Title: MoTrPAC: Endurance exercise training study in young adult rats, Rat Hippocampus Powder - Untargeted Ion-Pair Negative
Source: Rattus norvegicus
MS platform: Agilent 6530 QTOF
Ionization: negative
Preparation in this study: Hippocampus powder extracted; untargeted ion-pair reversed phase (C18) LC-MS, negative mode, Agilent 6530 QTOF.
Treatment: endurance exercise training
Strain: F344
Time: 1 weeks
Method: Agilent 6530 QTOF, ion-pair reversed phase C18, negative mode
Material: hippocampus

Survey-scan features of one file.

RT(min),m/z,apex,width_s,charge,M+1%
14.20,1034.014,1.5e3,8,-,-
14.20,868.036,1.5e3,9,-,-
14.20,968.043,1.4e3,10,-,-
14.22,826.766,3.1e3,8,-,-
14.22,1191.027,2.3e3,5,-,-
14.22,132.921,2.1e3,9,-,-
14.22,571.840,2.0e3,8,-,-
14.22,1161.021,1.9e3,5,-,-
14.22,1145.028,1.9e3,10,-,-
14.22,1038.023,1.8e3,12,-,-
14.22,1105.017,1.7e3,7,-,-
14.22,486.865,1.7e3,8,-,-
14.22,1188.041,1.6e3,8,-,-
14.22,1160.040,1.6e3,9,-,-
14.22,1134.033,1.5e3,6,-,-
14.22,316.914,1.5e3,7,-,-
14.22,1030.031,1.4e3,8,-,-
14.22,1012.025,1.4e3,6,-,-
14.22,1019.027,1.3e3,14,-,-
14.22,1003.008,1.3e3,6,-,-
14.22,1007.033,1.2e3,35,-,-
14.22,999.029,1.2e3,17,1,79
14.22,998.021,1.1e3,8,-,-
14.22,937.012,1.0e3,7,-,-
14.24,389.299,2.7e3,8,-,-
14.24,717.399,2.5e3,5,-,-
14.24,130.942,2.5e3,10,-,-
14.24,656.815,2.4e3,8,-,-
14.24,739.378,2.1e3,5,-,-
14.24,1135.028,2.0e3,8,-,-
14.24,1127.032,1.9e3,16,1,82
14.24,1099.028,1.8e3,11,1,88
14.24,1141.027,1.8e3,5,1,92
14.24,1121.024,1.8e3,29,-,-
14.24,469.018,1.8e3,7,-,-
14.24,1165.030,1.8e3,5,-,-
14.24,1111.037,1.8e3,19,-,-
14.24,1094.038,1.7e3,14,-,-
14.24,1077.016,1.7e3,8,1,98
14.24,1057.018,1.7e3,9,-,-
14.24,1091.020,1.7e3,5,-,-
14.24,1150.055,1.6e3,16,-,-
14.24,1060.033,1.6e3,9,-,-
14.24,1126.028,1.6e3,9,-,-
14.24,1069.033,1.5e3,10,-,-
14.24,1066.028,1.4e3,8,1,102
14.24,1010.028,1.4e3,9,-,-
14.24,485.275,1.3e3,8,-,-
14.24,1016.030,1.3e3,11,-,-
14.24,824.357,1.3e3,5,-,-
14.24,542.299,1.2e3,6,-,-
14.24,928.029,1.2e3,11,-,-
14.24,993.020,1.2e3,7,-,-
14.24,1002.035,1.2e3,12,-,-
14.24,936.015,1.0e3,6,-,-
14.25,1113.026,1.8e3,5,-,-
14.25,1072.025,1.6e3,5,-,-
14.25,1049.013,1.6e3,7,-,-
14.25,1063.018,1.6e3,12,-,-
14.25,998.548,1.3e3,8,-,-
14.25,988.021,1.2e3,6,-,-
14.25,954.019,1.2e3,6,-,-
14.25,976.038,1.1e3,20,-,-
14.25,1011.011,1.0e3,8,-,-
14.27,1115.035,1.7e3,10,-,-
14.27,1159.038,1.7e3,10,-,-
14.27,1084.042,1.6e3,12,-,-
14.27,1036.042,1.6e3,15,-,-
14.27,1109.029,1.6e3,23,-,-
14.27,1120.032,1.6e3,8,-,-
14.27,1097.028,1.5e3,28,-,-
14.27,1114.047,1.5e3,11,-,-
14.27,974.022,1.5e3,11,-,-
14.27,1076.056,1.4e3,27,-,-
14.27,1168.051,1.4e3,12,-,-
14.27,1021.022,1.3e3,8,-,-
14.27,1043.019,1.3e3,9,-,-
14.27,1006.036,1.2e3,21,-,-
14.27,962.033,1.2e3,10,-,-
14.27,957.001,1.1e3,8,-,-
14.27,570.319,1.1e3,8,-,-
14.27,979.027,1.1e3,12,-,-
14.27,387.018,9.8e2,6,-,-
14.29,1112.039,2.1e3,6,-,-
14.29,1185.021,2.0e3,5,-,-
14.29,540.364,1.9e3,4,-,-
14.29,1154.040,1.8e3,6,-,-
14.29,1164.040,1.7e3,11,-,-
14.29,1024.024,1.7e3,10,1,96
14.29,1176.045,1.7e3,9,-,-
14.29,1171.029,1.7e3,29,-,-
14.29,1192.044,1.7e3,8,1,89
14.29,1081.031,1.5e3,21,1,104
14.29,407.258,1.5e3,9,-,-
14.29,1124.048,1.5e3,14,-,-
14.29,1031.024,1.4e3,11,-,-
14.29,1004.035,1.3e3,22,-,-
14.29,992.026,1.3e3,23,-,-
14.29,963.014,1.2e3,16,-,-
14.29,498.282,1.2e3,6,-,-
14.29,926.021,1.2e3,11,-,-
14.29,952.030,1.1e3,8,-,-
14.29,953.023,1.1e3,8,-,-
14.30,1149.026,2.2e3,8,-,-
14.30,1122.051,2.2e3,19,-,-
14.30,1129.027,2.0e3,11,1,85
14.30,1138.057,1.8e3,7,-,-
14.30,1054.052,1.7e3,7,1,64
14.30,1147.036,1.7e3,12,-,-
14.30,1064.045,1.7e3,8,-,-
14.30,1085.025,1.6e3,24,-,-
14.30,1144.047,1.6e3,7,-,-
14.30,966.010,1.6e3,6,1,65
14.30,1106.046,1.5e3,10,-,-
14.30,1146.055,1.5e3,14,-,-
14.30,1102.039,1.5e3,8,-,-
14.30,1048.043,1.5e3,16,-,-
14.30,1042.040,1.5e3,11,-,-
14.30,1065.023,1.5e3,19,-,-
14.30,1008.038,1.5e3,11,1,78
14.30,1198.064,1.4e3,7,-,-
14.30,586.319,1.1e3,10,-,-
14.30,973.016,1.1e3,10,-,-
14.30,986.031,1.0e3,10,-,-
14.32,605.056,4.9e3,3,-,-
14.32,775.012,2.9e3,5,-,-
14.32,978.171,2.7e3,3,-,-
14.32,573.314,2.0e3,6,-,-
14.32,391.288,1.8e3,12,-,-
14.32,1161.045,1.8e3,5,-,-
14.32,1142.061,1.7e3,7,-,-
14.32,1120.057,1.6e3,9,-,-
14.32,1080.051,1.5e3,8,-,-
14.32,1095.044,1.4e3,7,-,-
14.32,1068.047,1.4e3,6,-,-
14.32,1013.029,1.3e3,11,1,99
14.32,1059.029,1.3e3,6,-,-
14.32,512.305,1.3e3,5,-,-
14.32,1108.053,1.3e3,6,-,-
14.32,1073.043,1.2e3,6,-,-
14.32,987.029,1.2e3,6,-,-
14.32,1105.048,1.2e3,6,-,-
14.32,434.288,1.2e3,6,-,-
14.34,598.309,3.6e3,5,-,-
14.34,1096.354,3.1e3,5,-,-
14.34,555.403,2.0e3,5,-,-
14.34,1183.043,1.5e3,6,1,101
14.34,1072.054,1.4e3,5,-,-
14.34,993.033,1.0e3,5,-,-
14.35,593.160,2.8e3,5,-,-
14.35,596.134,2.5e3,5,-,-
14.35,772.517,1.8e3,4,-,-
14.35,567.313,1.8e3,4,-,-
14.37,365.073,4.5e3,5,-,-
14.37,758.564,4.0e3,5,1,52
14.37,722.472,3.3e3,5,1,62
14.37,720.266,2.9e3,6,-,-
14.37,917.689,2.8e3,4,-,-
14.37,1004.652,2.7e3,4,1,39
14.37,948.592,2.7e3,4,1,54
14.37,708.456,2.5e3,4,-,-
14.37,79.958,2.4e3,5,-,-
14.37,626.394,1.9e3,4,-,-
14.37,728.489,1.6e3,4,-,-
14.37,1089.632,1.4e3,4,-,-
14.37,886.472,1.4e3,5,-,-
14.37,1028.044,1.4e3,9,-,-
14.37,930.692,1.2e3,4,-,-
14.39,953.566,3.0e3,5,-,-
14.39,871.611,2.6e3,4,-,-
14.39,694.461,2.0e3,4,-,-
14.39,1033.570,1.9e3,4,-,-
14.39,519.311,1.8e3,5,-,-
14.39,1074.041,1.6e3,15,-,-
14.39,1062.044,1.3e3,4,-,-
14.39,1134.058,1.2e3,5,-,-
14.39,1119.018,1.2e3,19,-,-
14.39,1046.052,1.1e3,5,-,-
14.40,1077.016,1.3e3,8,-,-
14.40,942.038,1.0e3,11,-,-
14.42,1113.016,1.6e3,7,-,-
14.42,1191.022,1.4e3,19,-,-
14.42,968.016,1.0e3,21,-,-
14.44,540.293,3.9e3,7,1,29
14.44,475.308,2.2e3,6,-,-
14.44,775.455,2.1e3,4,-,-
14.44,299.148,2.1e3,5,-,-
14.44,537.318,1.8e3,6,-,-
14.44,1170.044,1.6e3,9,-,-
14.44,1172.038,1.5e3,19,-,-
14.44,1045.005,1.5e3,7,-,-
14.44,1106.032,1.5e3,21,-,-
14.44,412.310,1.4e3,6,-,-
14.44,958.007,1.4e3,17,1,74
14.44,1141.026,1.4e3,11,1,112
14.44,557.374,1.3e3,4,-,-
14.44,581.343,1.3e3,6,-,-
14.44,1107.010,1.3e3,7,-,-
14.44,787.471,1.3e3,4,-,-
14.44,1147.014,1.2e3,9,-,-
